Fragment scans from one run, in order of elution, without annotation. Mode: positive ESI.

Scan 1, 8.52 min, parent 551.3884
	125.0866 [43]
	133.1016 [37]
	135.1138 [31]
	183.1033 [31]
	211.0951 [30]
	233.0610 [30]
	243.2146 [37]
	249.2034 [28]
	259.1675 [28]
	326.3637 [37]
	370.2467 [43]
	529.0994 [32]
	532.4839 [41]
	540.4957 [34]
	548.4534 [43]
	548.9026 [32]
	549.3834 [77]
	551.3892 [100]

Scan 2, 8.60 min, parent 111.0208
	93.9573 [48]
	97.0090 [55]
	98.0062 [64]
	99.9960 [23]
	100.0108 [100]
	105.9054 [5]
	106.0105 [52]
	107.0068 [41]
	109.0202 [53]
	111.0229 [52]

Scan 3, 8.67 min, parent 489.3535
	107.9693 [33]
	119.0862 [34]
	143.1036 [37]
	155.1097 [36]
	156.0445 [42]
	176.1524 [40]
	222.9903 [39]
	233.1137 [100]
	244.1362 [36]
	262.7997 [42]
	274.7994 [38]
	378.2186 [33]
	379.7898 [40]
	445.2901 [31]
	447.3101 [34]
	471.7819 [48]
	487.8187 [38]
	489.3514 [48]

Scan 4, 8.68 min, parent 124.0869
	123.0936 [14]
	123.9651 [16]
	124.0338 [13]
	124.0869 [100]

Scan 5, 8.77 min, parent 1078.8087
	115.1103 [66]
	132.9825 [32]
	156.0446 [37]
	173.1551 [97]
	174.1575 [39]
	175.1302 [32]
	295.0881 [30]
	315.1562 [30]
	335.1926 [30]
	345.0360 [32]
	358.2354 [33]
	429.1380 [39]
	459.2921 [35]
	534.8997 [45]
	604.7228 [32]
	913.9956 [32]
	1031.2004 [31]
	1078.8141 [100]

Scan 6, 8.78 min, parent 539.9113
	89.0610 [49]
	93.0711 [39]
	105.0723 [38]
	115.1105 [100]
	116.0792 [37]
	153.0936 [41]
	185.1291 [37]
	210.1200 [47]
	231.1953 [39]
	233.1824 [41]
	243.1526 [51]
	256.8239 [41]
	271.1996 [45]
	289.2268 [41]
	361.8036 [48]
	365.1198 [44]
	367.2958 [43]
	499.1992 [41]

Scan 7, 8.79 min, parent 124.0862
	109.2434 [42]
	124.0859 [100]

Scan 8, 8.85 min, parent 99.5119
	78.2447 [100]

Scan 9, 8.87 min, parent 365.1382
	151.1005 [22]
	153.0912 [26]
	158.9623 [31]
	174.2186 [9]
	184.8861 [11]
	201.0903 [44]
	212.9362 [25]
	225.1478 [12]
	288.8349 [38]
	295.8537 [29]
	299.9401 [28]
	320.8852 [38]
	328.9115 [16]
	347.3257 [25]
	363.3785 [21]
	365.1350 [100]

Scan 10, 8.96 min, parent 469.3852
	90.9734 [11]
	106.9491 [16]
	121.1034 [11]
	132.9870 [17]
	135.1090 [14]
	147.1193 [10]
	185.8924 [12]
	218.1629 [11]
	280.8595 [12]
	284.8105 [11]
	284.8448 [13]
	402.7313 [11]
	423.3670 [11]
	435.2830 [10]
	435.8514 [10]
	451.3170 [14]
	467.8131 [11]
	469.3800 [100]

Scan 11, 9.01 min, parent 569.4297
	115.1088 [76]
	117.0902 [43]
	134.1060 [41]
	149.1009 [56]
	173.1558 [100]
	195.1001 [44]
	229.0814 [46]
	247.9312 [43]
	262.8837 [44]
	277.1841 [42]
	298.8669 [49]
	316.2690 [56]
	316.9765 [41]
	327.7516 [52]
	432.8439 [43]
	481.3688 [54]
	535.4691 [41]
	552.4933 [88]

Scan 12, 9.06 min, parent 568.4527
	86.0956 [58]
	89.0591 [55]
	109.0647 [54]
	115.1130 [100]
	133.1017 [52]
	158.9685 [55]
	195.0982 [88]
	262.1394 [65]
	276.8761 [52]
	277.1739 [61]
	295.1909 [65]
	311.2263 [54]
	364.9791 [56]
	409.3852 [53]
	523.4943 [53]
	545.3823 [53]
	566.6913 [54]
	568.4511 [97]

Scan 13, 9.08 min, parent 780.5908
	115.0768 [28]
	117.0899 [28]
	133.0925 [30]
	173.1518 [100]
	184.8882 [28]
	215.1462 [35]
	281.1361 [42]
	283.1864 [33]
	283.2634 [53]
	298.7408 [32]
	302.2162 [31]
	307.7395 [31]
	356.7804 [37]
	426.2966 [33]
	441.2926 [36]
	465.3569 [35]
	522.8619 [31]
	777.6183 [40]

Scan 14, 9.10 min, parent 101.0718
	91.5032 [25]
	101.0691 [100]

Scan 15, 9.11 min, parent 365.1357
	90.9791 [22]
	132.9894 [34]
	137.1316 [27]
	151.0930 [22]
	158.9585 [24]
	184.8911 [34]
	196.9899 [16]
	226.9502 [48]
	247.7369 [26]
	252.8702 [18]
	257.2604 [33]
	270.8853 [28]
	284.3017 [31]
	296.8595 [20]
	297.2467 [29]
	309.1572 [26]
	347.3142 [42]
	365.1400 [100]

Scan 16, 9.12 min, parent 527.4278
	162.0564 [4]
	175.1145 [3]
	190.9023 [3]
	191.8979 [4]
	203.1846 [4]
	208.9167 [3]
	226.9488 [3]
	257.2256 [3]
	314.3064 [3]
	315.1387 [3]
	330.2395 [3]
	390.7937 [3]
	392.7571 [4]
	442.3505 [3]
	508.4964 [4]
	520.8238 [3]
	525.4175 [10]
	527.4283 [100]

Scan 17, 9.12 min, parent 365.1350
	90.9844 [47]
	117.1010 [100]
	151.0932 [42]
	158.9636 [48]
	184.8876 [59]
	184.9507 [16]
	185.8927 [57]
	227.9755 [50]
	239.2503 [39]
	252.8761 [37]
	296.8666 [30]
	326.2166 [52]
	344.1726 [50]
	347.2775 [24]
	347.3130 [26]
	350.1731 [29]
	363.1550 [42]
	363.2118 [35]

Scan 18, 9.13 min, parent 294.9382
	80.9511 [49]
	90.9760 [67]
	105.0907 [53]
	111.8519 [41]
	123.0783 [50]
	158.9638 [100]
	161.1012 [45]
	182.8910 [32]
	183.1034 [49]
	203.0911 [41]
	225.8882 [33]
	226.9527 [47]
	228.0055 [45]
	228.8919 [24]
	250.8791 [15]
	277.2139 [59]

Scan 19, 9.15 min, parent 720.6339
	94.0248 [19]
	119.1101 [23]
	135.1116 [19]
	234.1580 [22]
	255.1573 [20]
	255.2305 [28]
	261.2039 [23]
	269.2473 [24]
	283.2631 [100]
	312.2586 [22]
	408.7624 [23]
	424.7472 [22]
	441.3183 [20]
	455.3133 [21]
	551.8784 [19]
	684.5220 [21]
	718.5867 [20]
	720.6368 [51]

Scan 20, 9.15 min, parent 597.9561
	109.0915 [79]
	175.1349 [71]
	189.1594 [68]
	214.1590 [71]
	221.1567 [91]
	228.9520 [68]
	231.1863 [77]
	233.1748 [64]
	243.1744 [64]
	266.2854 [100]
	269.7224 [71]
	298.7402 [88]
	309.2414 [89]
	327.7624 [70]
	330.2339 [77]
	357.4083 [74]
	361.2935 [73]
	376.8245 [71]

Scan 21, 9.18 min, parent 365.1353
	140.0640 [17]
	151.0930 [21]
	158.9635 [48]
	180.9122 [14]
	184.8905 [26]
	202.8955 [4]
	226.9478 [18]
	235.2481 [22]
	260.9724 [15]
	268.3328 [21]
	288.6860 [3]
	295.0880 [15]
	296.8588 [20]
	321.0274 [16]
	347.3069 [14]
	348.2930 [22]
	363.2153 [21]
	365.1378 [100]

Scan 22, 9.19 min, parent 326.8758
	80.9438 [33]
	90.9768 [100]
	128.9467 [50]
	158.9636 [59]
	178.9734 [41]
	190.9021 [52]
	192.8765 [41]
	226.0134 [5]
	240.9102 [57]
	251.9126 [30]
	256.8874 [41]
	257.1902 [32]
	282.8432 [32]
	285.0999 [15]
	291.1602 [39]
	307.1924 [45]
	325.2081 [35]
	325.2762 [45]

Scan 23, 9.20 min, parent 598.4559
	90.9753 [68]
	115.1148 [56]
	158.9609 [56]
	167.1467 [63]
	173.1563 [82]
	176.1365 [50]
	191.2263 [56]
	215.1667 [52]
	233.1746 [56]
	243.1695 [100]
	273.1738 [52]
	295.2279 [52]
	309.2305 [51]
	386.8381 [50]
	427.2989 [61]
	463.1255 [50]
	596.4662 [61]
	598.4471 [98]

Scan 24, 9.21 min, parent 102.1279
	101.0712 [21]
	102.0729 [14]
	102.0921 [18]
	102.1278 [100]

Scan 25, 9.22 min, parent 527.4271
	90.9772 [23]
	105.0723 [29]
	106.9512 [30]
	161.0202 [33]
	206.9191 [23]
	209.9124 [25]
	226.9543 [38]
	235.1657 [33]
	332.8235 [26]
	337.8654 [28]
	381.3253 [26]
	457.4361 [28]
	461.8344 [26]
	484.4260 [28]
	487.3694 [32]
	509.4124 [30]
	511.2765 [25]
	527.4246 [100]

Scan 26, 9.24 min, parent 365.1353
	80.9495 [56]
	89.0572 [49]
	90.9773 [100]
	115.1130 [49]
	158.9684 [38]
	173.1338 [36]
	184.8911 [97]
	213.2232 [34]
	226.9500 [57]
	242.0687 [61]
	248.8927 [45]
	252.8753 [34]
	285.8422 [47]
	319.2737 [40]
	338.9552 [49]
	347.3178 [40]
	363.2000 [54]
	365.1366 [70]

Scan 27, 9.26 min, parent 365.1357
	80.9474 [55]
	89.0591 [40]
	158.9585 [51]
	160.9673 [78]
	179.0916 [60]
	184.8857 [48]
	226.9529 [67]
	228.9548 [47]
	229.1925 [52]
	243.0998 [100]
	254.8777 [62]
	304.0161 [77]
	320.8671 [70]
	338.8931 [51]
	347.2698 [62]
	347.3068 [49]
	349.3289 [97]
	363.2304 [49]

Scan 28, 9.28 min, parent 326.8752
	90.9785 [62]
	91.1062 [19]
	116.9740 [68]
	158.9654 [100]
	168.9378 [24]
	200.9492 [51]
	208.9143 [41]
	225.9896 [55]
	237.0321 [30]
	238.8711 [52]
	243.8412 [43]
	243.8784 [48]
	281.9068 [56]
	285.0900 [53]
	325.3015 [36]

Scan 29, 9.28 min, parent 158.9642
	90.9763 [100]
	158.9631 [29]

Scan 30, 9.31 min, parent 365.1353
	145.0147 [18]
	151.0947 [23]
	158.9631 [19]
	226.9532 [17]
	228.8826 [15]
	245.8599 [14]
	252.8808 [22]
	253.8726 [13]
	296.8663 [17]
	297.9394 [21]
	319.2950 [13]
	320.8599 [27]
	321.1555 [20]
	347.3179 [13]
	347.3512 [13]
	363.2152 [18]
	363.2979 [14]
	365.1391 [100]

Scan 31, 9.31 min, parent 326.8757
	90.9762 [100]
	146.9169 [47]
	158.9629 [74]
	240.8701 [36]
	250.2148 [45]
	251.9189 [32]
	256.8588 [45]
	260.8182 [35]
	263.8932 [30]
	264.8306 [18]
	279.8976 [43]
	282.8990 [18]
	284.0001 [34]
	293.1821 [62]
	308.8881 [37]
	311.1843 [54]
	325.2010 [46]
	325.2763 [47]

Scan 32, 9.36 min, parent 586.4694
	100.0875 [11]
	226.9524 [9]
	235.0562 [11]
	243.9375 [10]
	248.8616 [9]
	249.1376 [10]
	286.8584 [9]
	311.3002 [13]
	352.7978 [11]
	407.7982 [12]
	411.3605 [16]
	495.8293 [9]
	553.4437 [9]
	567.6527 [11]
	571.5289 [11]
	583.2318 [9]
	584.4794 [18]
	586.4726 [100]

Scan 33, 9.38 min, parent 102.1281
	81.8856 [21]
	102.1283 [100]

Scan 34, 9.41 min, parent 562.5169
	95.0861 [35]
	98.0653 [38]
	117.0859 [45]
	141.1697 [41]
	156.1912 [39]
	189.1676 [51]
	190.8987 [33]
	192.9237 [37]
	280.2598 [43]
	281.2638 [35]
	304.9008 [35]
	308.3401 [45]
	324.2935 [50]
	353.1964 [41]
	396.8096 [40]
	403.7698 [52]
	525.3157 [50]
	562.5179 [100]

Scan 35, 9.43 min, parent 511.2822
	107.9694 [15]
	118.9757 [14]
	127.1406 [11]
	142.9384 [100]
	160.9852 [11]
	175.1461 [13]
	182.8911 [11]
	205.2301 [16]
	211.1271 [11]
	216.9267 [14]
	236.2281 [10]
	242.8460 [14]
	271.2653 [14]
	284.8152 [14]
	285.8763 [11]
	381.3354 [12]
	490.4616 [11]
	509.4496 [11]

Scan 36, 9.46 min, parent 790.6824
	158.9663 [38]
	164.9186 [34]
	178.8170 [37]
	187.1119 [39]
	233.1737 [34]
	281.2456 [77]
	282.8628 [34]
	295.2613 [35]
	444.2220 [35]
	574.1229 [34]
	586.7379 [47]
	604.3818 [34]
	650.3979 [41]
	787.5931 [48]
	788.1154 [51]
	788.5665 [48]
	788.9023 [49]
	790.6808 [100]

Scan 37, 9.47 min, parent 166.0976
	124.0853 [94]
	125.0780 [46]
	138.0810 [50]
	166.0954 [100]

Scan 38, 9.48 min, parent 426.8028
	82.9451 [64]
	85.1008 [100]
	90.9766 [83]
	149.1011 [80]
	165.0897 [57]
	198.9987 [83]
	216.9174 [72]
	218.9200 [96]
	221.1451 [68]
	242.8431 [71]
	273.1515 [75]
	312.8283 [65]
	315.1250 [75]
	358.7596 [71]
	369.2267 [78]
	378.8265 [57]
	406.0865 [77]
	409.2896 [81]

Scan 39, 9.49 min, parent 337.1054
	129.1412 [4]
	133.0835 [31]
	139.1200 [31]
	183.0981 [19]
	216.9172 [10]
	219.8343 [4]
	278.8282 [21]
	337.1014 [100]

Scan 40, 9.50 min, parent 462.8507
	82.9903 [35]
	102.0702 [63]
	127.1496 [39]
	158.9658 [31]
	177.1143 [51]
	187.1118 [36]
	226.9516 [100]
	226.9809 [43]
	228.8889 [34]
	233.0703 [29]
	245.1532 [39]
	300.8946 [33]
	309.0842 [33]
	336.0378 [31]
	349.9575 [35]
	365.2721 [30]
	443.1747 [30]
	449.3816 [34]

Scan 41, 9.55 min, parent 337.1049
	87.0482 [52]
	134.9360 [25]
	182.9016 [77]
	190.9050 [66]
	201.8634 [56]
	223.1358 [58]
	243.8474 [49]
	257.2446 [60]
	267.1164 [45]
	294.9139 [40]
	320.2870 [33]
	321.2875 [55]
	335.1489 [52]
	337.1036 [100]

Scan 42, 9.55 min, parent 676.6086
	182.9016 [20]
	184.8911 [29]
	195.1472 [24]
	216.1477 [25]
	227.1956 [22]
	255.2355 [60]
	264.8460 [21]
	269.2474 [35]
	280.9032 [23]
	283.2605 [80]
	310.2803 [21]
	310.8479 [25]
	361.2253 [23]
	413.3893 [26]
	535.7137 [21]
	563.7424 [20]
	673.5097 [22]
	676.6010 [100]

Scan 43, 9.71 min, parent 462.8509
	90.9749 [27]
	158.9648 [100]
	183.2135 [26]
	191.8976 [22]
	226.9530 [71]
	228.9577 [23]
	228.9938 [18]
	265.1897 [29]
	284.8817 [25]
	294.9444 [19]
	324.9070 [21]
	326.9203 [23]
	327.8735 [28]
	352.8113 [20]
	389.9290 [19]
	443.1990 [32]
	453.8080 [29]
	457.3213 [23]

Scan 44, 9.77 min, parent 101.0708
	101.0707 [100]

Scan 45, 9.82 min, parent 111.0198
	106.0139 [100]
	109.0255 [51]
	111.0230 [51]

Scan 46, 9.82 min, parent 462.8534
	82.9903 [31]
	90.9755 [41]
	120.9833 [30]
	133.0858 [30]
	158.9625 [100]
	183.2192 [57]
	184.8913 [30]
	220.2619 [44]
	225.1837 [34]
	226.9506 [94]
	257.0216 [47]
	329.9218 [31]
	342.7728 [31]
	352.7970 [32]
	394.7731 [32]
	415.2104 [45]
	447.4115 [31]
	460.3838 [35]

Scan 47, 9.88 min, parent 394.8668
	90.9761 [47]
	158.9665 [84]
	158.9862 [47]
	184.8913 [42]
	190.8969 [33]
	195.1251 [23]
	226.9501 [100]
	228.8799 [30]
	233.9178 [37]
	268.9749 [38]
	324.7785 [48]
	329.1712 [24]
	346.7895 [37]
	348.8575 [26]
	351.1411 [39]
	351.2416 [40]
	379.3119 [39]
	393.2932 [30]

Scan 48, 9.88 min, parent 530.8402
	90.9754 [35]
	134.0899 [18]
	158.9639 [33]
	184.8832 [19]
	191.0617 [20]
	226.9524 [100]
	248.8366 [15]
	268.1605 [17]
	268.9720 [23]
	274.9612 [15]
	282.8926 [20]
	283.2744 [20]
	284.8151 [17]
	294.9380 [17]
	324.9541 [16]
	362.2540 [15]
	395.7294 [14]
	461.7838 [19]

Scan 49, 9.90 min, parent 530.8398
	90.9778 [30]
	107.9632 [28]
	120.9855 [22]
	158.9643 [53]
	184.8870 [32]
	192.8990 [26]
	193.9247 [29]
	200.9552 [23]
	226.9509 [100]
	255.2274 [29]
	282.8928 [34]
	293.8637 [21]
	296.8634 [26]
	346.7778 [26]
	362.9295 [28]
	362.9532 [35]
	416.2604 [28]
	466.8301 [28]

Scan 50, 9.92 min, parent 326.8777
	90.9762 [28]
	114.0916 [28]
	127.0778 [38]
	158.9620 [100]
	189.1157 [36]
	232.9094 [27]
	234.0637 [13]
	235.8952 [28]
	261.8939 [40]
	261.9160 [47]
	281.8937 [23]
	294.0851 [14]
	311.1110 [20]
	323.1040 [9]
	325.2623 [40]

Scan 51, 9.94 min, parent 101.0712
	100.0537 [16]
	101.0004 [15]
	101.0697 [100]
	101.0904 [5]

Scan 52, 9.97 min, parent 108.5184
	87.0018 [26]
	88.0022 [35]
	89.9637 [61]
	90.9450 [31]
	96.0168 [10]
	97.0089 [39]
	97.0275 [32]
	98.0121 [100]
	98.9689 [30]
	99.9761 [11]
	99.9959 [14]
	100.9564 [17]
	104.0356 [35]

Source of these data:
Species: Homo sapiens
Mass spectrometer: maXis
Material: skin swab, Foot
Time: week 8
Method: C18 positive ESI, maXis Q-TOF
Clinical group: healthy
Treatment: personal products resumed
Project: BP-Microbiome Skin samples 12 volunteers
